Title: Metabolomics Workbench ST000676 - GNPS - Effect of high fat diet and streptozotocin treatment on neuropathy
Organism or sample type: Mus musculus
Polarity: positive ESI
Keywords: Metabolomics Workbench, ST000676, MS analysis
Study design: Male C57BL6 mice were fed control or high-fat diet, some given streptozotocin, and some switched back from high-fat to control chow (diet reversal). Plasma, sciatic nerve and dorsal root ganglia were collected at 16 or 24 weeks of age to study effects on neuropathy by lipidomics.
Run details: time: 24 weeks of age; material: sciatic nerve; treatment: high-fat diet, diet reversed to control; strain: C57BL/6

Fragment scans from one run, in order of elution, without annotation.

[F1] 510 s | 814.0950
vs (70-100%):
795.6904
s (30-70%):
652.6604,184.0733,633.6373
m (10-30%):
634.6494,264.2685,615.6260,265.2712
w (0-10%):
632.6334,796.6948,651.6474

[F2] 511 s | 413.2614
vs (70-100%):
413.2665
m (10-30%):
325.3253,396.4068
w (0-10%):
301.1429,342.3563,324.3212,339.3424,324.3384,73.0853,324.3121,395.4163

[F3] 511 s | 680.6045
vs (70-100%):
575.5022,407.3144
s (30-70%):
383.3158,663.4479,409.3306,381.2984
w (0-10%):
662.6394,607.3870,495.2656,263.2370,551.3309

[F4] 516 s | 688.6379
vs (70-100%):
688.6391
w (0-10%):
503.3083,573.4802,671.4930,133.0811

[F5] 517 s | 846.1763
vs (70-100%):
184.0726
m (10-30%):
185.0755
w (0-10%):
124.9992,842.9843

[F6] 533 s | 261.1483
vs (70-100%):
98.9748
s (30-70%):
140.0044,160.0047
m (10-30%):
158.9970,99.9830,244.1607,201.0219
w (0-10%):
200.0623,141.0067,159.0287,54.9899

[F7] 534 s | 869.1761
vs (70-100%):
866.6622,869.1752,184.0727,844.6760,845.6854
s (30-70%):
867.6638,809.5984
m (10-30%):
685.6005,833.5994
w (0-10%):
663.6223,825.5632,683.6201,683.5828,810.5895,807.5911,808.5988,867.6173,146.9822,845.6461,661.6036,792.6889,684.6161,834.6322,808.6324,185.0777,688.6730

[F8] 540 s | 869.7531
vs (70-100%):
184.0729
s (30-70%):
858.6956
m (10-30%):
826.5687
w (0-10%):
810.6281,866.6663,810.5905,689.6403,821.6111,684.5985

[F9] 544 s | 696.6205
vs (70-100%):
696.6117
s (30-70%):
577.5217,423.3471
m (10-30%):
397.3326
w (0-10%):
563.5117,678.6641,398.3690,409.3358,581.5568,591.5430,661.6016,425.3582

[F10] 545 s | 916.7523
vs (70-100%):
858.6931
s (30-70%):
916.7427
w (0-10%):
184.0730

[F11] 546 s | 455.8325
vs (70-100%):
321.2088
s (30-70%):
455.8286
m (10-30%):
407.3287

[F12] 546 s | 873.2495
vs (70-100%):
184.0724
w (0-10%):
185.0751,124.9994,869.9236,870.9257
